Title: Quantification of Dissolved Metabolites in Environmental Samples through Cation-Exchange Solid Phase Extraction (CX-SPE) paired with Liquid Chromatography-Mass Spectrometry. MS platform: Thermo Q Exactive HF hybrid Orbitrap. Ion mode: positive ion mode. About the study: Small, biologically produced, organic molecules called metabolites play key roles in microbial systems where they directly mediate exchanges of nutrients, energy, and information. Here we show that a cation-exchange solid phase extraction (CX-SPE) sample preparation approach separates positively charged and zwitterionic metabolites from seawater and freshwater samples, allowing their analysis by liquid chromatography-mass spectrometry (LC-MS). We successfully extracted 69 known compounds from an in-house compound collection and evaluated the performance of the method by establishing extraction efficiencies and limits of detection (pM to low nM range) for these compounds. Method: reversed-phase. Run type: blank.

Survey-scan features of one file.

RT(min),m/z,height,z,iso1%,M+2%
5.79,227.110,8.4e4,-,-,-
5.79,207.065,3.3e5,1,13,-
5.79,109.065,1.2e5,-,-,-
5.79,224.128,8.4e4,-,-,-
5.81,206.118,1.9e5,-,-,-
5.81,151.112,1.1e5,-,-,-
5.81,356.186,8.8e4,-,-,-
5.82,260.128,1.1e5,-,-,-
5.82,213.112,9.2e4,-,-,-
5.82,204.066,4.5e5,1,13,-
5.83,236.165,2.6e5,1,17,-
5.83,310.014,1.7e5,-,-,-
5.83,308.016,1.3e5,-,-,-
5.83,261.112,2.2e5,-,-,-
5.83,214.144,1.2e5,-,-,-
5.83,303.032,9.0e4,-,-,-
5.84,236.128,8.3e4,-,-,-
5.84,191.070,4.8e5,1,13,-
5.85,302.212,3.3e5,1,20,-
5.85,421.093,1.2e5,-,-,-
5.85,255.065,8.3e4,-,-,-
5.86,188.563,3.8e5,-,-,-
5.86,203.107,2.0e5,-,-,-
5.86,189.055,1.5e5,-,-,-
5.87,141.051,1.7e5,-,-,-
5.87,197.063,1.2e5,-,-,-
5.87,338.142,1.2e5,-,-,-
5.87,169.032,9.9e4,-,-,-
5.88,176.107,1.4e5,-,-,-
5.88,175.075,2.7e5,-,-,-
5.88,185.027,1.1e5,-,-,-
5.89,205.123,1.8e5,-,-,-
5.90,282.170,2.2e5,1,18,-
5.90,174.091,5.7e5,1,11,-
5.90,154.123,3.5e5,1,9,-
5.90,335.149,1.2e5,-,-,-
5.91,264.196,2.0e5,1,27,-
5.91,288.217,1.4e5,-,-,-
5.91,110.521,1.3e5,-,-,-
5.92,195.084,4.0e5,-,-,-
5.92,164.107,2.4e5,-,-,-
5.92,218.081,8.2e4,-,-,-
5.92,190.123,3.9e5,1,16,-
5.92,284.128,1.1e5,-,-,-
5.93,262.180,1.3e5,-,-,-
5.93,231.065,1.3e5,-,-,-
5.95,178.123,4.2e5,1,11,-
5.95,221.081,3.9e5,1,15,-
5.95,214.180,1.1e5,-,-,-
5.96,370.147,1.2e5,1,24,-
5.97,162.091,2.5e5,-,-,-
5.97,155.053,1.7e5,-,-,-
5.97,179.016,1.4e5,-,-,-
5.97,177.091,2.7e5,-,-,-
5.97,234.149,1.3e5,-,-,-
5.97,258.243,8.7e4,-,-,-
5.98,167.107,4.0e5,1,10,-
5.98,318.207,1.6e5,-,-,-
5.98,248.165,1.3e5,-,-,-
5.98,212.165,1.7e5,-,-,-
5.98,176.107,1.5e5,-,-,-
5.99,244.133,2.9e5,-,-,-
5.99,244.227,1.1e5,-,-,-
6.00,179.070,4.5e5,-,-,-
6.01,331.100,1.4e5,-,-,-
6.01,133.065,9.4e4,-,-,-
6.01,164.107,3.3e5,1,13,-
6.01,207.102,2.6e5,-,-,-
6.01,208.133,1.7e5,-,-,-
6.02,328.223,5.1e5,1,20,-
6.02,229.126,1.6e5,-,-,-
6.02,141.030,1.1e5,-,-,-
6.02,227.103,5.8e5,1,16,-
6.02,189.091,2.9e5,-,-,-
6.02,283.165,2.5e5,-,-,-
6.02,305.147,1.3e5,-,-,-
6.02,254.175,8.5e4,-,-,-
6.03,276.196,1.4e5,-,-,-
6.03,274.144,8.3e4,-,-,-
6.04,211.133,1.3e5,-,-,-
6.04,176.079,1.0e5,-,-,-
6.04,195.084,5.8e5,1,11,-
6.04,225.094,4.9e5,1,14,-
6.04,187.075,1.0e5,-,-,-
6.05,193.086,1.7e5,-,-,-
6.05,367.140,9.0e4,-,-,-
6.06,203.070,1.3e5,-,-,-
6.06,398.106,1.1e5,-,-,-
6.06,284.132,9.2e4,-,-,-
6.06,188.563,4.0e5,-,-,-
6.07,239.074,1.4e5,-,-,-
6.08,316.101,3.1e5,1,17,-
6.08,256.100,1.0e5,-,-,-
6.09,162.091,1.2e5,-,-,-
6.09,147.081,1.1e5,-,-,-
6.09,187.133,1.0e5,-,-,-
6.10,269.157,9.8e4,-,-,-
6.10,208.170,1.5e5,-,-,-
6.10,197.100,1.0e5,-,-,-
6.10,320.186,9.6e4,-,-,-
6.10,181.090,8.6e4,-,-,-
6.11,216.138,2.2e5,1,15,-
6.11,220.097,2.0e5,-,-,-
6.11,199.189,1.8e5,-,-,-
6.11,286.180,1.3e5,-,-,-
6.12,316.227,2.6e5,1,21,-
6.12,149.023,2.4e5,-,-,-
6.12,218.157,1.3e5,-,-,-
6.12,333.076,1.1e5,-,-,-
6.13,149.060,3.2e5,-,-,-
6.13,161.096,1.4e5,-,-,-
6.13,121.029,1.1e5,-,-,-
6.14,174.091,2.2e5,-,-,-
6.14,308.222,2.0e5,-,-,-
6.14,287.070,1.9e5,-,-,-
6.14,164.552,1.5e5,-,-,-
6.15,263.164,2.1e5,1,21,-
6.15,249.112,1.5e5,-,-,-
6.15,240.069,8.3e4,-,-,-
6.16,187.075,1.1e5,-,-,-
6.16,231.047,9.7e4,-,-,-
6.16,331.100,9.3e4,-,-,-
6.17,213.037,5.1e5,1,17,-
6.17,422.142,4.1e5,1,27,-
6.17,191.070,1.6e5,-,-,-
6.18,144.138,5.5e5,1,9,-
6.19,123.081,1.4e5,-,-,-
6.19,236.165,5.7e5,1,14,-
6.19,261.149,4.1e5,1,17,-
6.19,306.207,1.4e5,-,-,-
6.19,163.039,1.3e5,-,-,-
6.20,398.275,1.3e5,-,-,-
6.22,184.043,2.3e5,-,-,-
6.22,177.055,1.3e5,-,-,-
6.22,176.107,8.5e4,-,-,-
6.22,258.149,3.1e5,1,17,-
6.22,173.096,1.3e5,-,-,-
6.22,230.118,1.0e5,-,-,-
6.22,183.988,8.3e4,-,-,-
6.23,422.096,8.6e4,-,-,-
6.23,158.154,1.8e5,-,-,-
6.24,221.081,3.1e5,1,14,-
6.24,124.041,1.3e5,-,-,-
6.24,191.557,9.2e4,-,-,-
6.24,421.093,3.4e5,-,-,-
6.24,193.123,1.5e5,-,-,-
6.24,326.175,8.5e4,-,-,-
6.25,188.563,3.9e5,-,-,-
6.25,166.086,1.9e5,-,-,-
6.25,254.212,9.8e4,-,-,-
6.26,169.068,1.6e5,-,-,-
6.26,284.132,1.2e5,-,-,-
6.27,177.091,3.5e5,-,-,-
6.27,256.100,1.6e5,-,-,-
6.27,300.217,1.5e5,-,-,-
6.27,239.074,1.4e5,-,-,-
6.27,194.975,1.3e5,-,-,-
6.28,181.142,2.0e5,-,-,-
6.28,198.059,9.0e4,-,-,-
6.28,202.123,3.7e5,-,-,-
6.28,250.086,9.1e4,-,-,-
6.29,291.123,1.2e5,-,-,-
6.29,187.075,2.7e5,1,15,-
6.30,205.086,5.3e5,1,14,-
6.30,203.128,3.1e5,-,-,-
6.30,139.112,1.9e5,-,-,-
6.30,261.112,1.8e5,-,-,-
6.30,185.117,1.8e5,-,-,-
6.30,235.076,1.4e5,-,-,-
6.30,233.201,1.3e5,-,-,-
6.30,162.068,2.9e5,2,16,-
6.30,219.102,2.4e5,-,-,-
6.30,182.581,2.2e5,2,35,-
6.30,323.128,1.7e5,-,-,-
6.30,282.101,1.6e5,-,-,-
6.30,227.104,8.7e4,-,-,-
6.31,302.175,8.7e4,-,-,-
6.32,240.196,2.0e5,-,-,-
6.32,259.097,2.0e5,-,-,-
6.32,266.081,1.3e5,-,-,-
6.32,260.165,1.2e5,-,-,-
6.32,219.570,1.2e5,-,-,-
6.32,259.133,1.0e5,-,-,-
6.33,156.991,1.7e5,-,-,-
6.34,179.070,1.4e5,-,-,-
6.34,151.112,5.4e5,1,10,-
6.34,189.055,4.1e5,1,24,-
6.34,421.093,3.3e5,1,26,-
6.34,235.133,2.6e5,1,17,-
6.35,189.091,4.7e5,-,-,-
6.35,147.044,3.9e5,-,-,-
6.35,234.113,1.2e5,-,-,-
6.35,177.560,1.8e5,-,-,-
6.36,202.550,1.3e5,-,-,-
6.36,195.138,1.2e5,-,-,-
6.36,193.086,3.8e5,1,11,-
6.36,216.159,1.9e5,-,-,-
6.37,211.079,3.6e5,-,-,-
6.37,198.149,3.5e5,1,15,-
6.37,223.133,1.5e5,-,-,-
6.37,221.081,2.1e5,-,-,-
6.37,207.102,1.9e5,-,-,-
6.37,195.042,9.3e4,-,-,-
6.38,195.084,4.9e5,1,10,-
6.38,161.096,3.6e5,1,13,-
6.38,252.160,1.2e5,-,-,-
6.38,181.054,9.8e4,-,-,-
6.38,265.126,9.1e4,-,-,-
6.39,204.138,2.9e5,-,-,-
6.39,201.131,2.4e5,-,-,-
6.39,237.149,1.6e5,-,-,-
6.39,200.074,1.6e5,-,-,-
6.39,208.597,3.1e5,2,22,-
6.39,369.152,1.3e5,-,-,-
6.39,188.083,8.5e4,-,-,-
6.41,145.065,1.7e5,-,-,-
6.41,201.091,1.2e5,-,-,-
6.41,147.081,1.0e5,-,-,-
6.43,280.154,9.0e4,-,-,-
6.43,110.522,4.8e5,-,-,-
6.43,169.562,1.1e5,-,-,-
6.43,195.102,8.7e4,-,-,-
6.44,205.086,4.2e5,1,14,-
6.44,171.035,3.6e5,-,-,-
6.44,190.979,3.0e5,-,-,-
6.44,199.029,4.8e5,-,-,-
6.44,188.563,4.5e5,-,-,-
6.44,244.155,1.4e5,-,-,-
6.44,193.068,1.3e5,-,-,-
6.44,98.995,1.2e5,-,-,-
6.44,215.070,9.0e4,-,-,-
6.45,206.152,2.8e5,-,-,-
6.45,179.107,1.4e5,-,-,-
6.45,222.506,1.3e5,-,-,-
6.45,233.132,1.3e5,-,-,-
6.45,221.117,1.0e5,-,-,-
6.45,185.167,4.8e5,1,14,-
6.45,111.021,4.6e5,-,-,-
6.45,173.102,3.2e5,2,23,-
6.45,169.977,2.0e5,-,-,-
6.45,247.178,2.0e5,-,-,-
6.45,216.096,1.5e5,-,-,-
6.45,289.107,9.8e4,-,-,-
6.46,164.067,5.6e5,-,-,-
6.46,225.196,2.6e5,1,16,-
6.46,152.036,1.1e5,-,-,-
6.46,132.531,8.3e4,-,-,-
6.46,193.615,1.6e5,-,-,-
6.46,183.522,1.0e5,-,-,-
6.46,184.821,8.9e4,-,-,-
6.46,113.036,8.2e4,-,-,-
6.47,231.102,4.7e5,1,15,-
6.47,276.160,2.4e5,-,-,-
6.47,302.139,1.9e5,-,-,-
6.47,125.038,1.5e5,-,-,-
6.47,124.041,1.3e5,-,-,-
6.47,380.095,9.1e4,-,-,-
6.47,111.541,2.7e5,-,-,-
6.47,226.086,2.4e5,-,-,-
6.47,155.991,9.9e4,-,-,-
6.47,195.994,9.6e4,-,-,-
6.48,169.068,2.3e5,-,-,-
6.48,254.175,1.4e5,-,-,-
6.48,192.976,1.8e5,-,-,-
6.48,260.128,1.5e5,-,-,-
6.48,198.113,8.6e4,-,-,-
6.50,263.128,1.2e5,-,-,-
6.50,302.212,9.6e4,-,-,-
6.50,153.127,9.1e4,-,-,-
6.51,251.070,1.3e5,-,-,-
6.51,183.084,1.1e5,-,-,-
6.51,235.169,9.7e4,-,-,-
6.52,254.081,5.8e5,1,17,-
6.52,356.186,1.7e5,-,-,-
6.52,242.212,1.3e5,-,-,-
6.52,232.097,5.2e5,1,15,-
6.52,238.144,9.1e4,-,-,-
6.53,158.154,2.7e5,-,-,-
6.53,216.565,1.4e5,-,-,-
6.53,253.086,5.0e5,1,19,-
6.54,163.562,3.3e5,-,-,-
6.54,184.076,1.8e5,-,-,-
6.54,177.560,9.3e4,-,-,-
6.54,162.555,1.3e5,-,-,-
6.54,190.123,1.0e5,-,-,-
6.54,281.157,9.0e4,-,-,-
6.55,175.075,5.6e5,1,11,-
6.55,145.065,2.0e5,-,-,-
6.55,191.070,2.3e5,-,-,-
6.57,216.138,2.2e5,1,17,-
6.57,254.118,1.0e5,-,-,-
6.58,199.115,2.6e5,-,-,-
6.58,438.083,1.2e5,-,-,-
6.59,387.053,1.9e5,-,-,-
6.59,204.102,9.9e4,-,-,-
6.59,281.121,8.3e4,-,-,-
6.59,161.096,1.2e5,-,-,-
6.59,262.180,9.6e4,-,-,-
6.60,189.091,4.9e5,1,13,-
6.60,176.107,4.1e5,1,15,-
6.60,244.133,2.1e5,-,-,-
6.60,233.081,1.2e5,-,-,-
6.61,213.131,2.0e5,-,-,-
6.61,185.096,8.3e4,-,-,-
6.61,249.089,1.2e5,-,-,-
6.61,241.126,9.0e4,-,-,-
6.63,230.085,9.1e4,-,-,-
6.63,285.112,1.8e5,-,-,-
6.63,221.081,1.1e5,-,-,-
6.65,193.086,5.5e5,1,12,-
6.65,247.133,2.3e5,1,20,-
6.65,245.081,2.0e5,-,-,-
6.65,225.094,1.9e5,-,-,-
6.66,322.111,1.2e5,-,-,-
6.67,245.117,1.8e5,-,-,-
6.67,130.159,9.1e4,-,-,-
6.68,253.050,2.7e5,-,-,-
6.68,271.060,2.2e5,-,-,-
6.68,216.547,2.0e5,2,29,-
6.68,241.086,1.3e5,-,-,-
6.68,211.079,8.3e4,-,-,-
6.69,210.205,1.0e5,-,-,-
6.71,254.081,1.3e5,-,-,-
6.71,188.563,3.7e5,-,-,-
6.71,257.117,2.0e5,-,-,-
6.72,158.154,2.4e5,-,-,-
6.72,234.113,2.2e5,1,17,-
6.72,360.181,1.7e5,1,22,-
6.72,253.086,1.6e5,-,-,-
6.72,274.090,1.5e5,-,-,-
6.72,267.141,1.1e5,-,-,-
6.72,188.107,5.5e5,1,12,-
6.72,195.533,2.7e5,2,25,-
6.72,271.097,2.0e5,-,-,-
6.72,203.070,1.4e5,-,-,-
6.72,196.052,1.3e5,-,-,-
6.73,280.097,1.9e5,1,25,-
6.73,155.994,1.7e5,-,-,-
6.73,163.112,4.6e5,-,-,-
6.73,271.076,2.9e5,-,-,-
6.73,225.149,1.0e5,-,-,-
6.73,246.113,8.3e4,-,-,-
6.74,188.563,4.3e5,-,-,-
6.74,276.160,3.7e5,1,19,-
6.74,248.128,2.2e5,-,-,-
6.74,244.155,1.9e5,-,-,-
6.74,312.102,8.6e4,-,-,-
6.74,273.089,1.1e5,-,-,-
6.74,222.149,8.9e4,-,-,-
6.75,171.138,9.6e4,-,-,-
6.76,176.055,1.7e5,-,-,-
6.76,240.142,1.7e5,-,-,-
6.76,259.097,1.0e5,-,-,-
6.76,153.127,8.3e4,-,-,-
6.76,217.086,3.2e5,1,16,-
6.76,222.091,8.7e4,-,-,-
6.77,124.041,1.2e5,-,-,-
6.77,305.207,1.1e5,-,-,-
6.77,180.102,8.6e4,-,-,-
6.78,207.138,1.9e5,-,-,-
6.78,250.144,1.5e5,-,-,-
6.78,278.212,8.5e4,-,-,-
6.78,188.071,3.6e5,1,11,-
6.79,219.138,3.4e5,1,14,-
6.79,276.102,1.8e5,-,-,-
6.79,209.063,2.9e5,-,-,-
6.79,198.565,1.6e5,-,-,-
6.80,248.165,1.3e5,-,-,-
6.81,192.138,2.4e5,-,-,-
6.81,259.079,1.5e5,-,-,-
6.81,279.142,8.7e4,-,-,-
6.81,187.126,2.7e5,-,-,-
6.81,237.149,1.9e5,-,-,-
6.81,221.081,1.6e5,-,-,-
6.81,175.112,1.6e5,-,-,-
6.81,190.123,1.2e5,-,-,-
6.82,259.133,2.6e5,-,-,-
6.82,288.123,1.2e5,-,-,-
6.83,270.116,4.0e5,1,14,-
6.83,253.089,3.9e5,1,13,-
6.83,298.147,3.1e5,1,24,-
6.83,254.175,2.1e5,-,-,-
6.83,299.233,1.5e5,-,-,-
6.83,271.202,1.4e5,-,-,-
6.83,275.071,1.2e5,-,-,-
6.83,260.128,1.0e5,-,-,-
6.83,243.102,1.3e5,-,-,-
6.85,184.568,8.4e4,-,-,-
6.85,213.091,3.6e5,-,-,-
6.85,207.102,2.3e5,-,-,-
6.85,211.115,1.9e5,-,-,-
6.86,193.086,2.7e5,-,-,-
6.86,284.222,1.0e5,-,-,-
6.86,196.568,8.8e4,-,-,-
6.86,235.039,1.1e5,-,-,-
6.86,220.043,1.1e5,-,-,-
6.87,225.196,4.2e5,-,-,-
6.87,244.155,1.4e5,-,-,-
6.87,253.144,1.3e5,-,-,-
6.87,135.096,1.1e5,-,-,-
